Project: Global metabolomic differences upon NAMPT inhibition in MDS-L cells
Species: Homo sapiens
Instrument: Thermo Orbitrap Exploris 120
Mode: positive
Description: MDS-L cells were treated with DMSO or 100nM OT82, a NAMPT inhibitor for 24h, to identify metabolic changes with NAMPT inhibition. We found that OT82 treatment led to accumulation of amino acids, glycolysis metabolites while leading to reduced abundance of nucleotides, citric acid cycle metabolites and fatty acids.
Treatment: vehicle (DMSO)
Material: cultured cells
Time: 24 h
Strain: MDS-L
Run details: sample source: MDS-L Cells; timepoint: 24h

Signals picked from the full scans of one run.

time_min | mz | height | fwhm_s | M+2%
0.76 | 384.690 | 6.3e4 | 5 | -
0.76 | 586.615 | 5.7e4 | 4 | -
0.76 | 906.444 | 4.3e4 | 2 | -
0.76 | 596.696 | 3.8e4 | 2 | -
0.76 | 490.702 | 3.0e4 | 2 | -
0.77 | 324.735 | 1.2e5 | 5 | -
0.77 | 382.693 | 8.6e4 | 5 | -
0.77 | 292.800 | 7.5e4 | 6 | -
0.77 | 348.761 | 7.1e4 | 5 | -
0.77 | 266.776 | 6.4e4 | 5 | -
0.77 | 442.649 | 5.1e4 | 4 | -
0.77 | 380.697 | 4.6e4 | 4 | -
0.77 | 500.608 | 4.3e4 | 2 | -
0.77 | 133.061 | 4.1e4 | 3 | -
0.77 | 120.066 | 3.7e4 | 3 | -
0.77 | 203.223 | 2.8e4 | 2 | -
0.77 | 408.717 | 8.3e4 | 5 | -
0.77 | 350.758 | 6.3e4 | 5 | -
0.77 | 206.820 | 5.2e4 | 4 | -
0.77 | 524.635 | 4.5e4 | 2 | -
0.77 | 610.612 | 4.5e4 | 4 | -
0.77 | 410.714 | 4.3e4 | 4 | -
0.78 | 208.818 | 5.3e4 | 5 | -
0.78 | 110.060 | 5.2e4 | 7 | -
0.78 | 99.014 | 5.0e4 | 3 | -
0.78 | 642.721 | 4.2e4 | 3 | -
0.78 | 464.679 | 3.5e4 | 3 | -
0.78 | 270.818 | 8.5e4 | 7 | -
0.78 | 264.779 | 5.6e4 | 5 | -
0.78 | 169.058 | 5.4e4 | 4 | -
0.78 | 177.025 | 4.7e4 | 4 | -
0.78 | 347.996 | 3.4e4 | 4 | -
0.79 | 323.012 | 5.5e4 | 2 | -
0.79 | 442.822 | 2.9e4 | 1 | -
0.79 | 268.821 | 1.3e5 | 7 | -
0.79 | 76.039 | 9.1e4 | 9 | -
0.79 | 644.766 | 6.0e4 | 2 | -
0.79 | 189.888 | 4.4e4 | 8 | -
0.79 | 370.052 | 3.4e4 | 2 | -
0.80 | 502.825 | 2.5e5 | 2 | -
0.80 | 622.784 | 1.4e5 | 1 | -
0.80 | 330.821 | 9.7e4 | 6 | -
0.80 | 253.886 | 5.4e4 | 6 | -
0.80 | 518.799 | 4.9e4 | 2 | -
0.80 | 414.803 | 4.1e4 | 5 | -
0.80 | 290.001 | 3.8e4 | 1 | -
0.80 | 260.870 | 2.9e4 | 2 | -
0.80 | 480.843 | 2.4e5 | 2 | -
0.80 | 204.123 | 2.1e5 | 2 | -
0.80 | 360.884 | 1.8e5 | 2 | -
0.80 | 600.802 | 1.7e5 | 2 | -
0.80 | 392.821 | 1.2e5 | 5 | -
0.80 | 742.743 | 5.6e4 | 1 | -
0.80 | 126.022 | 5.6e4 | 2 | -
0.80 | 496.817 | 3.3e4 | 2 | -
0.80 | 117.074 | 3.2e4 | 1 | -
0.80 | 314.962 | 2.9e4 | 2 | -
0.80 | 534.762 | 2.9e4 | 4 | -
0.80 | 100.989 | 1.5e5 | 2 | -
0.80 | 450.032 | 1.4e5 | 1 | -
0.80 | 458.861 | 1.1e5 | 2 | -
0.80 | 338.902 | 7.8e4 | 2 | -
0.80 | 490.798 | 6.0e4 | 2 | -
0.80 | 578.820 | 6.0e4 | 2 | -
0.80 | 512.780 | 5.6e4 | 4 | -
0.80 | 574.095 | 5.3e4 | 2 | -
0.80 | 698.779 | 4.7e4 | 2 | -
0.80 | 720.761 | 4.2e4 | 2 | -
0.80 | 332.934 | 3.1e4 | 5 | -
0.80 | 635.142 | 2.9e4 | 2 | -
0.80 | 202.180 | 2.9e4 | 1 | -
0.81 | 307.083 | 3.4e5 | 2 | -
0.81 | 352.055 | 2.3e5 | 4 | -
0.81 | 144.982 | 2.2e5 | 2 | -
0.81 | 349.118 | 1.9e5 | 1 | -
0.81 | 348.857 | 1.1e5 | 2 | -
0.81 | 448.291 | 9.5e4 | 1 | -
0.81 | 146.980 | 8.9e4 | 2 | -
0.81 | 139.050 | 8.5e4 | 1 | -
0.81 | 613.160 | 8.5e4 | 1 | -
0.81 | 476.322 | 6.3e4 | 1 | -
0.81 | 472.014 | 5.2e4 | 3 | -
0.81 | 346.047 | 4.9e4 | 1 | -
0.81 | 309.089 | 4.8e4 | 1 | -
0.81 | 268.891 | 4.4e4 | 8 | -
0.81 | 632.739 | 3.6e4 | 3 | -
0.81 | 159.031 | 3.6e4 | 1 | -
0.81 | 610.757 | 3.5e4 | 3 | -
0.81 | 468.816 | 3.3e4 | 2 | -
0.81 | 162.076 | 3.2e4 | 2 | -
0.81 | 131.162 | 3.2e4 | 4 | -
0.81 | 119.090 | 3.0e4 | 4 | -
0.81 | 157.035 | 4.4e5 | 1 | -
0.81 | 291.907 | 3.2e5 | 6 | -
0.81 | 176.055 | 3.2e5 | 1 | -
0.81 | 148.043 | 3.2e5 | 1 | -
0.81 | 150.058 | 3.1e5 | 1 | -
0.81 | 370.839 | 1.8e5 | 3 | -
0.81 | 198.037 | 1.5e5 | 1 | -
0.81 | 272.862 | 1.3e5 | 5 | -
0.81 | 158.045 | 1.1e5 | 1 | -
0.81 | 220.019 | 8.8e4 | 1 | -
0.81 | 134.045 | 7.1e4 | 2 | -
0.81 | 215.016 | 6.8e4 | 1 | -
0.81 | 218.139 | 6.6e4 | 1 | -
0.81 | 166.053 | 5.9e4 | 2 | -
0.81 | 139.054 | 5.7e4 | 5 | -
0.81 | 270.933 | 3.8e4 | 6 | -
0.81 | 290.873 | 3.3e4 | 3 | -
0.81 | 154.086 | 3.3e4 | 9 | -
0.82 | 251.889 | 1.6e5 | 6 | -
0.82 | 231.904 | 1.1e5 | 7 | -
0.82 | 165.055 | 1.1e5 | 1 | -
0.82 | 313.889 | 9.7e4 | 4 | -
0.82 | 293.907 | 4.6e4 | 6 | -
0.82 | 136.076 | 4.5e4 | 3 | -
0.82 | 236.998 | 3.9e4 | 1 | -
0.82 | 332.818 | 3.8e4 | 4 | -
0.82 | 213.983 | 3.7e4 | 4 | -
0.82 | 229.907 | 3.7e5 | 7 | -
0.82 | 84.045 | 1.8e5 | 24 | -
0.82 | 170.961 | 9.8e4 | 9 | -
0.83 | 131.930 | 3.3e5 | 12 | -
0.83 | 149.940 | 2.7e5 | 10 | -
0.83 | 176.954 | 4.5e4 | 9 | -
0.83 | 178.949 | 4.1e4 | 9 | -
0.83 | 201.927 | 1.2e5 | 12 | -
0.83 | 133.927 | 1.1e5 | 8 | -
0.84 | 173.957 | 4.5e4 | 10 | -
0.84 | 146.165 | 9.9e4 | 3 | -
0.84 | 151.937 | 9.3e4 | 8 | -
0.84 | 163.956 | 3.8e4 | 5 | -
0.84 | 190.967 | 2.9e4 | 11 | -
0.85 | 109.022 | 5.1e4 | 2 | -
0.85 | 203.975 | 4.4e4 | 7 | -
0.85 | 134.039 | 3.8e4 | 8 | -
0.85 | 189.972 | 3.1e4 | 8 | -
0.86 | 228.899 | 4.2e4 | 8 | -
0.86 | 450.019 | 4.0e4 | 9 | -
0.86 | 251.972 | 3.2e4 | 16 | -
0.86 | 246.909 | 2.9e4 | 6 | -
0.86 | 236.957 | 2.1e5 | 19 | -
0.86 | 127.979 | 1.4e5 | 8 | -
0.86 | 218.984 | 7.8e4 | 12 | -
0.86 | 560.079 | 5.8e4 | 6 | -
0.86 | 107.020 | 3.7e4 | 2 | -
0.86 | 133.930 | 3.7e4 | 9 | -
0.87 | 428.037 | 1.7e5 | 15 | -
0.87 | 182.029 | 1.0e5 | 8 | -
0.87 | 177.958 | 7.2e4 | 16 | -
0.87 | 349.055 | 6.5e4 | 2 | -
0.87 | 234.957 | 4.0e5 | 28 | -
0.87 | 176.952 | 7.1e4 | 8 | -
0.87 | 145.990 | 7.1e4 | 8 | -
0.87 | 177.952 | 3.5e4 | 9 | -
0.87 | 151.941 | 3.4e4 | 10 | -
0.88 | 211.941 | 3.7e5 | 26 | -
0.88 | 195.968 | 1.1e5 | 17 | -
0.88 | 109.022 | 9.8e4 | 2 | -
0.88 | 238.952 | 7.7e4 | 15 | -
0.88 | 129.055 | 5.6e4 | 5 | -
0.88 | 105.520 | 1.8e5 | 46 | -
0.88 | 574.095 | 8.4e4 | 8 | -
0.88 | 213.941 | 6.9e4 | 15 | -
0.88 | 108.001 | 4.0e4 | 4 | -
0.88 | 120.027 | 3.9e4 | 11 | -
0.89 | 330.073 | 2.0e5 | 2 | -
0.89 | 224.948 | 1.9e5 | 8 | -
0.89 | 175.955 | 9.0e4 | 9 | -
0.89 | 168.983 | 6.7e4 | 9 | -
0.89 | 222.112 | 4.3e4 | 14 | -
0.89 | 144.957 | 7.7e4 | 50 | -
0.89 | 252.944 | 6.2e4 | 20 | -
0.89 | 177.008 | 3.5e4 | 6 | -
0.89 | 158.998 | 3.4e4 | 6 | -
0.89 | 185.983 | 1.6e5 | 52 | -
0.89 | 176.055 | 1.6e5 | 2 | -
0.89 | 150.058 | 9.0e4 | 2 | -
0.89 | 158.045 | 5.7e4 | 2 | -
0.89 | 334.043 | 3.8e4 | 2 | -
0.89 | 169.006 | 3.6e4 | 9 | -
0.89 | 98.016 | 3.1e4 | 5 | -
0.89 | 227.011 | 2.9e4 | 2 | -
0.89 | 214.939 | 2.8e4 | 9 | -
0.90 | 148.043 | 1.0e5 | 2 | -
0.90 | 198.037 | 1.0e5 | 2 | -
0.90 | 613.160 | 8.8e4 | 2 | -
0.90 | 166.053 | 8.6e4 | 2 | -
0.90 | 237.955 | 6.1e4 | 7 | -
0.90 | 186.009 | 4.5e4 | 13 | -
0.90 | 112.520 | 4.4e4 | 2 | -
0.90 | 117.006 | 4.4e4 | 6 | -
0.90 | 140.987 | 3.4e4 | 3 | -
0.90 | 332.562 | 3.3e4 | 5 | -
0.90 | 171.959 | 3.2e4 | 11 | -
0.90 | 215.016 | 7.3e4 | 2 | -
0.90 | 239.935 | 5.3e4 | 11 | -
0.91 | 289.966 | 3.3e4 | 16 | -
0.91 | 160.971 | 2.9e4 | 4 | -
0.91 | 130.050 | 4.7e5 | 4 | -
0.91 | 448.291 | 1.2e5 | 9 | -
0.91 | 190.071 | 7.2e4 | 6 | -
0.91 | 162.967 | 6.0e4 | 13 | -
0.91 | 212.053 | 5.4e4 | 4 | -
0.91 | 133.515 | 5.0e4 | 3 | -
0.91 | 349.118 | 4.0e4 | 4 | -
0.92 | 182.081 | 4.7e5 | 5 | -
0.92 | 165.055 | 1.1e5 | 5 | -
0.92 | 344.059 | 5.7e4 | 8 | -
0.92 | 136.076 | 4.0e4 | 4 | -
0.92 | 194.938 | 3.7e4 | 5 | -
0.92 | 96.515 | 2.9e4 | 12 | -
0.92 | 106.520 | 6.5e4 | 18 | -
0.92 | 274.389 | 3.1e4 | 7 | -
0.93 | 87.100 | 3.3e4 | 9 | -
0.94 | 261.995 | 4.0e4 | 21 | -
0.94 | 260.391 | 7.5e4 | 9 | -
0.94 | 232.961 | 3.2e4 | 27 | -
0.94 | 101.012 | 7.5e4 | 5 | -
0.94 | 119.029 | 5.1e4 | 7 | -
0.94 | 195.930 | 3.6e4 | 14 | -
0.95 | 191.935 | 5.1e4 | 25 | -
0.95 | 271.899 | 3.3e4 | 9 | -
0.95 | 175.942 | 3.0e5 | 26 | -
0.96 | 190.988 | 2.4e5 | 11 | -
0.96 | 126.972 | 2.2e5 | 34 | -
0.96 | 68.993 | 2.1e5 | 5 | -
0.96 | 142.966 | 1.4e5 | 12 | -
0.96 | 355.855 | 7.1e4 | 9 | -
0.96 | 214.004 | 1.0e5 | 12 | -
0.96 | 98.016 | 3.8e4 | 3 | -
0.96 | 184.947 | 3.2e4 | 6 | -
0.97 | 120.089 | 5.6e4 | 62 | -
0.97 | 112.520 | 5.1e4 | 3 | -
0.97 | 79.997 | 3.6e4 | 5 | -
0.97 | 173.980 | 9.2e4 | 12 | -
0.97 | 127.075 | 3.2e4 | 23 | -
0.97 | 113.029 | 3.1e4 | 9 | -
0.98 | 170.982 | 1.2e5 | 12 | -
0.98 | 143.070 | 3.5e4 | 22 | -
0.98 | 101.060 | 5.1e4 | 61 | -
0.98 | 209.015 | 3.0e4 | 4 | -
0.98 | 91.006 | 2.4e5 | 48 | -
0.98 | 322.077 | 1.7e5 | 8 | -
0.98 | 137.988 | 1.4e5 | 30 | -
0.98 | 186.993 | 1.3e5 | 18 | -
0.98 | 162.993 | 5.5e4 | 8 | -
0.98 | 526.954 | 5.3e4 | 24 | -
0.98 | 297.242 | 3.4e4 | 59 | -
0.98 | 111.044 | 3.3e4 | 9 | -
0.98 | 128.107 | 3.2e4 | 52 | -
0.98 | 101.020 | 2.9e4 | 3 | -
0.99 | 133.105 | 3.3e5 | 9 | -
0.99 | 136.062 | 9.9e4 | 56 | -
0.99 | 101.012 | 7.9e4 | 2 | -
0.99 | 168.013 | 8.1e4 | 11 | -
0.99 | 369.352 | 4.1e4 | 50 | -
1.00 | 305.098 | 1.7e5 | 7 | -
1.00 | 261.491 | 1.2e5 | 24 | -
1.00 | 361.222 | 2.0e5 | 67 | -
1.00 | 126.987 | 1.3e5 | 24 | -
1.00 | 238.928 | 1.3e5 | 35 | -
1.00 | 327.080 | 5.8e4 | 9 | -
1.01 | 68.993 | 2.4e5 | 4 | -
1.01 | 112.520 | 6.8e4 | 2 | -
1.01 | 119.029 | 5.6e4 | 2 | -
1.01 | 112.518 | 4.0e4 | 9 | -
1.01 | 86.506 | 3.0e4 | 2 | -
1.02 | 101.012 | 8.0e4 | 1 | -
1.02 | 113.060 | 5.4e4 | 16 | -
1.02 | 135.081 | 5.1e4 | 17 | -
1.02 | 87.506 | 3.4e4 | 6 | -
1.02 | 88.503 | 4.4e4 | 13 | -
1.02 | 111.044 | 3.0e4 | 6 | -
1.02 | 77.500 | 2.9e4 | 3 | -
1.03 | 166.086 | 2.1e5 | 4 | -
1.03 | 255.232 | 5.4e4 | 64 | -
1.03 | 333.570 | 4.8e4 | 5 | -
1.03 | 134.973 | 3.3e4 | 13 | -
1.03 | 128.019 | 5.3e4 | 8 | -
1.03 | 83.039 | 3.9e4 | 9 | -
1.03 | 98.060 | 3.3e4 | 19 | -
1.03 | 101.010 | 5.8e4 | 5 | -
1.03 | 181.996 | 3.6e4 | 10 | -
1.03 | 155.107 | 3.0e4 | 3 | -
1.04 | 167.055 | 2.9e4 | 12 | -
1.04 | 194.118 | 7.6e4 | 4 | -
1.04 | 184.947 | 3.3e4 | 19 | -
1.05 | 128.042 | 3.6e4 | 20 | -
1.05 | 109.515 | 6.8e4 | 21 | -
1.05 | 91.009 | 4.4e4 | 6 | -
1.06 | 91.028 | 9.2e4 | 11 | -
1.06 | 162.058 | 4.7e4 | 8 | -
1.06 | 89.002 | 3.3e4 | 4 | -
1.06 | 173.079 | 3.3e4 | 14 | -
1.06 | 131.534 | 3.0e4 | 2 | -
1.07 | 70.013 | 3.6e5 | 14 | -
1.07 | 101.012 | 8.5e4 | 3 | -
1.07 | 176.013 | 8.4e4 | 47 | -
1.07 | 218.139 | 6.6e4 | 4 | -
1.07 | 120.027 | 3.7e4 | 5 | -
1.07 | 119.001 | 3.0e4 | 9 | -
1.07 | 257.902 | 1.6e5 | 22 | -
1.07 | 181.026 | 8.0e4 | 8 | -
1.07 | 112.021 | 3.5e4 | 13 | -
1.08 | 153.998 | 5.8e4 | 13 | -
1.08 | 198.053 | 3.6e4 | 4 | -
1.08 | 203.008 | 6.5e4 | 6 | -
1.08 | 187.096 | 3.0e4 | 25 | -
1.09 | 232.980 | 8.8e4 | 7 | -
1.09 | 119.029 | 8.5e4 | 2 | -
1.09 | 224.992 | 3.1e4 | 16 | -
1.09 | 226.084 | 2.9e4 | 5 | -
1.09 | 109.023 | 2.8e5 | 7 | -
1.09 | 144.982 | 1.4e5 | 38 | -
1.09 | 101.012 | 1.2e5 | 3 | -
1.09 | 113.528 | 1.2e5 | 23 | -
1.09 | 112.520 | 8.8e4 | 5 | -
1.09 | 183.986 | 7.1e4 | 6 | -
1.09 | 113.029 | 4.7e4 | 5 | -
1.09 | 269.211 | 4.1e4 | 31 | -
1.09 | 200.996 | 3.6e4 | 33 | -
1.09 | 189.959 | 3.5e4 | 27 | -
1.10 | 68.993 | 4.2e5 | 6 | -
1.10 | 101.509 | 2.2e5 | 54 | -
1.10 | 210.933 | 9.7e4 | 35 | -
1.10 | 116.962 | 7.6e4 | 46 | -
1.10 | 112.518 | 4.8e4 | 4 | -
1.10 | 169.977 | 4.4e4 | 22 | -
1.10 | 271.894 | 3.4e4 | 13 | -
1.10 | 168.472 | 3.4e4 | 8 | -
1.10 | 346.834 | 2.9e4 | 5 | -
1.10 | 483.796 | 2.9e4 | 2 | -
1.10 | 111.969 | 2.0e5 | 27 | -
1.10 | 90.005 | 1.2e5 | 9 | -
1.10 | 154.967 | 1.2e5 | 41 | -
1.10 | 485.812 | 1.2e5 | 14 | -
1.10 | 110.519 | 9.4e4 | 13 | -
1.10 | 152.995 | 8.4e4 | 19 | -
1.10 | 319.955 | 6.9e4 | 19 | -
1.10 | 311.453 | 5.7e4 | 23 | -
1.10 | 138.480 | 4.8e4 | 5 | -
1.10 | 138.495 | 4.7e4 | 4 | -
1.10 | 114.017 | 4.6e4 | 7 | -
1.10 | 205.928 | 4.0e4 | 2 | -
1.10 | 275.960 | 3.9e4 | 42 | -
1.10 | 213.983 | 3.4e4 | 3 | -
1.10 | 284.834 | 3.4e4 | 4 | -
1.11 | 115.964 | 3.4e5 | 12 | -
1.11 | 112.967 | 1.0e5 | 18 | -
1.11 | 155.994 | 7.2e4 | 15 | -
1.11 | 114.526 | 5.4e4 | 14 | -
1.11 | 107.518 | 5.0e4 | 11 | -
1.11 | 135.970 | 3.7e4 | 30 | -
1.11 | 171.959 | 3.0e4 | 14 | -
1.11 | 145.035 | 9.0e4 | 53 | -
1.11 | 96.045 | 3.4e4 | 18 | -
1.11 | 293.855 | 3.0e4 | 13 | -
1.11 | 138.980 | 2.9e4 | 7 | -
1.12 | 128.071 | 8.0e4 | 60 | -
1.12 | 157.974 | 7.9e4 | 36 | -
1.12 | 86.506 | 6.5e4 | 5 | -
1.12 | 100.513 | 6.1e4 | 17 | -
1.12 | 360.829 | 4.9e4 | 24 | -
1.12 | 174.944 | 4.8e4 | 18 | -
1.12 | 101.020 | 4.2e4 | 16 | -
1.12 | 179.991 | 3.6e4 | 35 | -
1.12 | 142.050 | 3.0e4 | 21 | -
1.12 | 109.023 | 3.3e5 | 17 | -
1.12 | 99.011 | 2.1e5 | 17 | -
1.12 | 128.951 | 5.5e4 | 35 | -
1.12 | 181.996 | 3.2e4 | 8 | -
1.12 | 285.400 | 3.1e4 | 3 | -
1.12 | 119.517 | 3.0e4 | 4 | -
1.12 | 117.982 | 9.5e4 | 8 | -
1.12 | 87.506 | 4.3e4 | 3 | -
1.12 | 77.500 | 3.2e4 | 7 | -
1.13 | 129.979 | 5.6e4 | 33 | -
1.13 | 508.828 | 5.4e4 | 7 | -
1.13 | 92.504 | 4.5e4 | 9 | -
1.13 | 188.000 | 4.4e4 | 24 | -
1.13 | 253.216 | 3.7e4 | 14 | -
1.13 | 140.071 | 3.6e4 | 8 | -
1.13 | 114.027 | 3.1e4 | 13 | -
1.14 | 149.956 | 2.1e5 | 14 | -
1.14 | 82.022 | 5.7e4 | 8 | -
1.14 | 153.959 | 5.4e4 | 12 | -
1.14 | 141.995 | 4.4e4 | 17 | -
1.14 | 182.962 | 8.1e4 | 45 | -
1.14 | 256.904 | 5.1e4 | 8 | -
1.14 | 257.408 | 3.8e4 | 4 | -
1.15 | 83.039 | 4.4e4 | 2 | -
1.15 | 73.065 | 3.6e4 | 46 | -
1.16 | 88.004 | 7.1e4 | 28 | -
1.16 | 87.506 | 3.8e4 | 3 | -
1.16 | 178.949 | 3.2e4 | 9 | -
1.16 | 206.938 | 3.0e4 | 17 | -
1.16 | 68.993 | 3.9e5 | 3 | -
1.16 | 101.012 | 1.1e5 | 3 | -
1.16 | 282.910 | 6.2e4 | 43 | -
